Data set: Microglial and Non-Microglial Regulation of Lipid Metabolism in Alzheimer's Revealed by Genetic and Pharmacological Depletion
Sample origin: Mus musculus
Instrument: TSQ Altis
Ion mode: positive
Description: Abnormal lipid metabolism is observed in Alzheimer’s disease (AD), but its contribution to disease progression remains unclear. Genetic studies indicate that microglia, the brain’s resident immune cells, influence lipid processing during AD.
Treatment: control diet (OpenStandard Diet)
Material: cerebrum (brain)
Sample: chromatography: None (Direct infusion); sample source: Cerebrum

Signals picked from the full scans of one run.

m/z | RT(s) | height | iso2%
527.4 | 4 | 5.3e5 | -
581.4 | 5 | 3.4e5 | -
538.1 | 5 | 2.1e5 | -
884.3 | 5 | 2.1e5 | -
906.5 | 6 | 3.8e5 | -
873.0 | 6 | 2.3e5 | -
969.0 | 6 | 2.2e5 | -
690.8 | 6 | 2.1e5 | -
882.1 | 6 | 2.0e5 | -
971.8 | 7 | 2.7e5 | -
953.8 | 7 | 2.2e5 | -
610.5 | 7 | 2.1e5 | -
642.9 | 7 | 2.0e5 | -
968.7 | 8 | 3.8e5 | -
567.5 | 8 | 3.1e5 | -
747.3 | 9 | 7.7e5 | -
859.5 | 9 | 2.4e5 | -
635.8 | 9 | 2.0e5 | -
962.2 | 9 | 2.0e5 | -
539.7 | 10 | 2.6e5 | -
591.5 | 11 | 7.5e5 | -
636.9 | 11 | 2.3e5 | -
554.4 | 11 | 2.1e5 | -
723.5 | 12 | 1.2e6 | -
509.3 | 12 | 4.9e5 | -
989.3 | 12 | 2.3e5 | -
922.1 | 12 | 2.0e5 | -
940.6 | 13 | 3.2e5 | -
748.0 | 13 | 3.0e5 | -
931.3 | 13 | 2.0e5 | -
587.8 | 15 | 4.0e5 | -
685.8 | 15 | 3.9e5 | -
963.4 | 15 | 2.7e5 | -
559.2 | 15 | 2.6e5 | -
997.9 | 15 | 2.4e5 | -
936.4 | 15 | 2.2e5 | -
683.8 | 15 | 2.0e5 | -
643.5 | 16 | 6.6e5 | -
931.7 | 16 | 4.6e5 | -
582.4 | 16 | 2.6e5 | -
867.9 | 16 | 2.2e5 | -
526.9 | 16 | 2.2e5 | -
934.4 | 17 | 4.1e5 | -
551.0 | 17 | 3.6e5 | -
640.7 | 17 | 3.1e5 | -
859.0 | 17 | 2.3e5 | -
879.6 | 17 | 2.0e5 | -
648.5 | 18 | 4.7e5 | -
749.2 | 19 | 3.8e5 | -
985.9 | 19 | 2.3e5 | -
889.4 | 20 | 2.2e5 | -
995.0 | 20 | 2.0e5 | -
777.9 | 21 | 3.0e5 | -
627.4 | 21 | 2.9e5 | -
687.8 | 22 | 4.4e5 | -
637.7 | 22 | 2.6e5 | -
921.1 | 22 | 2.0e5 | -
873.7 | 23 | 5.9e5 | -
649.4 | 23 | 3.6e5 | -
957.8 | 23 | 3.0e5 | -
559.5 | 24 | 4.1e5 | -
677.1 | 24 | 2.6e5 | -
653.7 | 24 | 2.6e5 | -
667.6 | 25 | 2.9e5 | -
930.7 | 25 | 2.7e5 | -
946.3 | 25 | 2.4e5 | -
886.7 | 25 | 2.4e5 | -
825.1 | 25 | 2.0e5 | -
950.4 | 26 | 2.1e5 | -
933.9 | 26 | 2.1e5 | -
500.4 | 27 | 2.2e5 | -
664.4 | 27 | 2.0e5 | -
864.9 | 27 | 2.0e5 | -
925.6 | 28 | 4.6e5 | -
730.0 | 28 | 2.4e5 | -
607.4 | 29 | 3.9e5 | -
710.8 | 29 | 2.9e5 | -
994.7 | 29 | 2.2e5 | -
594.5 | 29 | 2.1e5 | -
522.3 | 29 | 2.0e5 | -
939.1 | 29 | 2.0e5 | -
971.4 | 29 | 2.0e5 | -
660.6 | 30 | 8.9e5 | -
637.4 | 30 | 2.9e5 | -
870.1 | 30 | 2.8e5 | -
871.1 | 30 | 2.7e5 | -
951.0 | 30 | 2.2e5 | -
668.5 | 31 | 3.7e5 | -
505.1 | 31 | 3.1e5 | -
989.8 | 31 | 3.0e5 | -
895.6 | 31 | 2.3e5 | -
967.7 | 31 | 2.2e5 | -
827.2 | 31 | 2.2e5 | -
896.8 | 32 | 2.7e5 | -
882.3 | 32 | 2.4e5 | -
934.3 | 32 | 2.0e5 | -
745.7 | 33 | 4.3e5 | -
655.5 | 33 | 3.3e5 | -
705.7 | 33 | 3.1e5 | -
556.7 | 33 | 2.8e5 | -
715.4 | 34 | 7.5e5 | -
881.8 | 34 | 4.0e5 | -
877.2 | 34 | 2.4e5 | -
918.7 | 34 | 2.2e5 | -
953.5 | 35 | 3.2e5 | -
702.8 | 35 | 2.6e5 | -
866.3 | 35 | 2.5e5 | -
891.3 | 35 | 2.3e5 | -
610.0 | 35 | 2.2e5 | -
910.7 | 35 | 2.1e5 | -
609.0 | 35 | 2.1e5 | -
720.6 | 36 | 5.8e5 | -
596.9 | 36 | 2.6e5 | -
902.4 | 36 | 2.4e5 | -
580.5 | 36 | 2.2e5 | -
621.7 | 36 | 2.1e5 | -
876.3 | 36 | 2.0e5 | -
859.4 | 36 | 2.0e5 | -
825.6 | 37 | 5.9e5 | -
697.6 | 37 | 3.0e5 | -
726.0 | 37 | 2.7e5 | -
867.7 | 38 | 3.6e5 | -
866.6 | 38 | 3.1e5 | -
661.1 | 38 | 3.0e5 | -
713.7 | 38 | 2.7e5 | -
726.6 | 38 | 2.3e5 | -
970.0 | 38 | 2.2e5 | -
871.7 | 39 | 4.3e5 | -
698.5 | 39 | 3.7e5 | -
875.5 | 39 | 2.3e5 | -
683.5 | 40 | 8.5e5 | -
943.9 | 40 | 2.3e5 | -
651.6 | 41 | 2.6e5 | -
901.9 | 41 | 2.5e5 | -
928.3 | 41 | 2.2e5 | -
920.4 | 41 | 2.0e5 | -
993.8 | 42 | 3.4e5 | -
861.6 | 43 | 2.9e5 | -
535.4 | 44 | 8.3e5 | -
887.7 | 44 | 4.0e5 | -
636.9 | 44 | 3.6e5 | -
570.5 | 45 | 4.1e5 | -
960.5 | 45 | 2.1e5 | -
926.9 | 45 | 2.0e5 | -
622.1 | 46 | 3.1e5 | -
903.7 | 46 | 2.9e5 | -
984.9 | 46 | 2.1e5 | -
941.7 | 47 | 4.6e5 | -
940.8 | 47 | 4.3e5 | -
900.0 | 47 | 3.4e5 | -
719.3 | 47 | 2.5e5 | -
863.6 | 47 | 2.4e5 | -
924.7 | 47 | 2.2e5 | -
991.9 | 47 | 2.0e5 | -
674.8 | 48 | 2.9e5 | -
636.5 | 48 | 2.7e5 | -
964.9 | 48 | 2.1e5 | -
953.7 | 48 | 2.1e5 | -
638.5 | 48 | 2.0e5 | -
896.2 | 48 | 2.0e5 | -
598.5 | 49 | 7.3e5 | -
970.1 | 49 | 3.6e5 | -
854.8 | 49 | 3.4e5 | -
883.4 | 49 | 2.7e5 | -
853.0 | 49 | 2.5e5 | -
986.1 | 49 | 2.5e5 | -
553.0 | 49 | 2.2e5 | -
909.4 | 49 | 2.2e5 | -
924.0 | 49 | 2.2e5 | -
979.4 | 49 | 2.1e5 | -
888.9 | 49 | 2.0e5 | -
868.0 | 49 | 2.0e5 | -
935.4 | 49 | 2.0e5 | -
942.8 | 50 | 3.8e5 | -
701.9 | 50 | 3.0e5 | -
618.3 | 50 | 2.5e5 | -
621.2 | 51 | 4.4e5 | -
572.4 | 52 | 6.1e5 | -
677.5 | 52 | 5.5e5 | -
891.6 | 52 | 4.0e5 | -
676.5 | 52 | 3.8e5 | -
577.4 | 53 | 7.6e5 | -
716.7 | 53 | 6.3e5 | -
969.7 | 53 | 4.8e5 | -
579.1 | 54 | 4.2e5 | -
748.0 | 54 | 3.1e5 | -
899.1 | 54 | 2.8e5 | -
551.5 | 54 | 2.4e5 | -
987.3 | 54 | 2.0e5 | -
984.6 | 54 | 2.0e5 | -
644.6 | 55 | 6.2e5 | -
940.5 | 55 | 2.4e5 | -
868.6 | 55 | 2.1e5 | -
676.9 | 55 | 2.0e5 | -
930.1 | 56 | 4.2e5 | -
671.4 | 56 | 4.0e5 | -
930.6 | 56 | 2.6e5 | -
515.2 | 56 | 2.3e5 | -
907.6 | 56 | 2.3e5 | -
985.4 | 56 | 2.0e5 | -
662.6 | 57 | 5.0e5 | -
555.1 | 57 | 4.5e5 | -
723.3 | 58 | 5.0e5 | -
731.3 | 58 | 4.1e5 | -
911.7 | 58 | 4.1e5 | -
997.8 | 58 | 2.5e5 | -
954.0 | 59 | 3.5e5 | -
926.0 | 59 | 2.4e5 | -
876.3 | 59 | 2.2e5 | -
973.2 | 59 | 2.2e5 | -
983.2 | 59 | 2.0e5 | -
826.9 | 59 | 2.0e5 | -
853.6 | 60 | 6.0e5 | -
691.3 | 60 | 2.8e5 | -
877.6 | 301 | 3.4e5 | -
879.6 | 301 | 3.0e5 | -
876.7 | 301 | 2.9e5 | -
900.8 | 301 | 2.6e5 | -
653.2 | 301 | 2.6e5 | -
982.6 | 301 | 2.4e5 | -
919.0 | 301 | 2.3e5 | -
952.5 | 301 | 2.2e5 | -
991.7 | 301 | 2.1e5 | -
926.8 | 302 | 3.6e5 | -
928.7 | 302 | 2.8e5 | -
897.2 | 302 | 2.4e5 | -
606.5 | 302 | 2.1e5 | -
699.6 | 303 | 7.4e5 | -
873.6 | 303 | 2.7e5 | -
938.8 | 303 | 2.6e5 | -
703.7 | 303 | 2.4e5 | -
613.5 | 304 | 4.9e5 | -
749.8 | 304 | 3.1e5 | -
902.9 | 304 | 2.6e5 | -
700.1 | 304 | 2.6e5 | -
699.3 | 304 | 2.4e5 | -
882.9 | 304 | 2.3e5 | -
968.3 | 304 | 2.2e5 | -
977.9 | 304 | 2.2e5 | -
992.5 | 304 | 2.1e5 | -
936.3 | 304 | 2.1e5 | -
673.3 | 305 | 5.5e5 | -
684.5 | 305 | 3.9e5 | -
872.1 | 305 | 2.4e5 | -
887.2 | 305 | 2.3e5 | -
942.2 | 305 | 2.3e5 | -
868.9 | 305 | 2.2e5 | -
980.4 | 305 | 2.1e5 | -
611.1 | 305 | 2.1e5 | -
676.9 | 305 | 2.7e5 | -
961.7 | 305 | 2.1e5 | -
729.6 | 306 | 4.4e5 | -
654.5 | 306 | 4.3e5 | -
965.4 | 306 | 3.6e5 | -
825.1 | 306 | 2.7e5 | -
967.4 | 306 | 2.6e5 | -
954.7 | 306 | 2.3e5 | -
935.8 | 306 | 2.3e5 | -
972.2 | 306 | 2.2e5 | -
998.6 | 306 | 2.2e5 | -
982.0 | 306 | 2.0e5 | -
902.6 | 307 | 4.2e5 | -
627.4 | 307 | 2.5e5 | -
883.5 | 307 | 2.5e5 | -
878.7 | 307 | 2.4e5 | -
916.3 | 307 | 2.3e5 | -
947.0 | 307 | 2.3e5 | -
974.6 | 307 | 2.2e5 | -
925.9 | 307 | 2.2e5 | -
685.5 | 308 | 4.6e5 | -
664.7 | 309 | 3.5e5 | -
915.5 | 309 | 2.4e5 | -
701.1 | 309 | 2.3e5 | -
667.6 | 309 | 2.1e5 | -
923.4 | 309 | 2.1e5 | -
609.4 | 309 | 2.8e5 | -
611.4 | 309 | 2.8e5 | -
909.6 | 309 | 2.5e5 | -
608.5 | 309 | 2.5e5 | -
853.2 | 309 | 2.3e5 | -
893.8 | 309 | 2.2e5 | -
616.5 | 310 | 6.9e5 | -
969.6 | 310 | 2.6e5 | -
931.3 | 310 | 2.4e5 | -
934.3 | 310 | 2.0e5 | -
826.8 | 311 | 5.6e5 | -
827.6 | 311 | 5.3e5 | -
720.6 | 311 | 5.0e5 | -
984.7 | 311 | 3.3e5 | -
864.6 | 311 | 3.0e5 | -
912.8 | 311 | 2.8e5 | -
910.1 | 311 | 2.6e5 | -
996.8 | 311 | 2.4e5 | -
727.8 | 311 | 2.2e5 | -
873.0 | 311 | 2.1e5 | -
979.6 | 312 | 3.7e5 | -
617.0 | 312 | 2.7e5 | -
979.0 | 312 | 2.7e5 | -
944.9 | 312 | 2.5e5 | -
980.4 | 312 | 2.2e5 | -
928.5 | 313 | 2.5e5 | -
911.2 | 313 | 2.5e5 | -
944.5 | 313 | 2.5e5 | -
906.8 | 313 | 2.3e5 | -
961.3 | 313 | 2.1e5 | -
895.2 | 313 | 2.0e5 | -
937.9 | 313 | 3.0e5 | -
875.7 | 313 | 2.3e5 | -
985.7 | 313 | 2.2e5 | -
874.8 | 313 | 2.2e5 | -
651.9 | 313 | 2.1e5 | -
994.6 | 313 | 2.0e5 | -
887.8 | 314 | 3.1e5 | -
970.6 | 314 | 2.5e5 | -
714.9 | 314 | 2.4e5 | -
894.2 | 314 | 2.0e5 | -
919.7 | 315 | 3.6e5 | -
824.2 | 315 | 2.9e5 | -
922.2 | 315 | 2.2e5 | -
907.2 | 315 | 2.1e5 | -
858.2 | 315 | 2.0e5 | -
974.0 | 316 | 2.1e5 | -
748.2 | 317 | 8.7e5 | -
899.6 | 317 | 7.1e5 | -
900.6 | 317 | 6.7e5 | -
613.3 | 317 | 4.5e5 | -
611.7 | 317 | 3.5e5 | -
612.4 | 317 | 3.4e5 | -
729.2 | 317 | 2.3e5 | -
930.9 | 317 | 2.2e5 | -
992.6 | 317 | 2.2e5 | -
924.4 | 317 | 2.9e5 | -
853.3 | 317 | 2.8e5 | -
999.0 | 317 | 2.5e5 | -
750.3 | 318 | 4.0e5 | -
977.5 | 318 | 3.0e5 | -
857.5 | 318 | 2.9e5 | -
903.4 | 318 | 2.5e5 | -
978.8 | 319 | 4.9e5 | -
711.0 | 319 | 2.9e5 | -
828.2 | 319 | 2.7e5 | -
653.0 | 319 | 2.5e5 | -
912.6 | 319 | 2.3e5 | -
990.8 | 319 | 2.2e5 | -
901.6 | 320 | 5.0e5 | -
870.5 | 320 | 2.7e5 | -
897.2 | 320 | 2.4e5 | -
904.2 | 320 | 2.4e5 | -
919.7 | 320 | 2.1e5 | -
998.2 | 320 | 2.1e5 | -
635.4 | 321 | 3.4e5 | -
906.5 | 321 | 2.5e5 | -
865.3 | 321 | 2.3e5 | -
641.1 | 321 | 2.0e5 | -
864.1 | 321 | 2.0e5 | -
898.0 | 321 | 2.7e5 | -
869.9 | 321 | 2.6e5 | -
884.4 | 321 | 2.5e5 | -
610.9 | 321 | 2.3e5 | -
973.5 | 321 | 2.1e5 | -
938.3 | 321 | 2.0e5 | -
988.2 | 321 | 2.0e5 | -
745.6 | 322 | 8.9e5 | -
672.9 | 322 | 4.2e5 | -
643.6 | 322 | 2.5e5 | -
893.2 | 323 | 4.5e5 | -
970.9 | 323 | 3.4e5 | -
892.2 | 323 | 3.1e5 | -
971.5 | 323 | 2.2e5 | -
945.4 | 323 | 2.2e5 | -
957.1 | 323 | 2.1e5 | -
724.1 | 324 | 6.4e5 | -
826.7 | 324 | 3.1e5 | -
670.7 | 324 | 2.6e5 | -
911.9 | 324 | 2.6e5 | -
721.0 | 324 | 2.3e5 | -
660.5 | 325 | 6.6e5 | -
885.7 | 325 | 4.1e5 | -
961.9 | 325 | 3.6e5 | -
669.0 | 325 | 3.3e5 | -
728.5 | 325 | 3.2e5 | -
960.8 | 325 | 3.0e5 | -
856.1 | 325 | 2.4e5 | -
662.7 | 325 | 2.2e5 | -
904.9 | 325 | 2.0e5 | -
967.8 | 325 | 4.1e5 | -
868.6 | 325 | 3.4e5 | -
691.0 | 325 | 3.1e5 | -
969.3 | 325 | 2.6e5 | -
916.8 | 326 | 4.8e5 | -
940.6 | 326 | 2.5e5 | -
991.8 | 326 | 2.4e5 | -
958.9 | 326 | 2.3e5 | -
955.5 | 326 | 2.0e5 | -
986.7 | 327 | 3.0e5 | -
901.9 | 327 | 2.8e5 | -
931.6 | 327 | 2.4e5 | -
912.4 | 327 | 2.2e5 | -
875.2 | 327 | 2.1e5 | -
910.2 | 327 | 2.0e5 | -
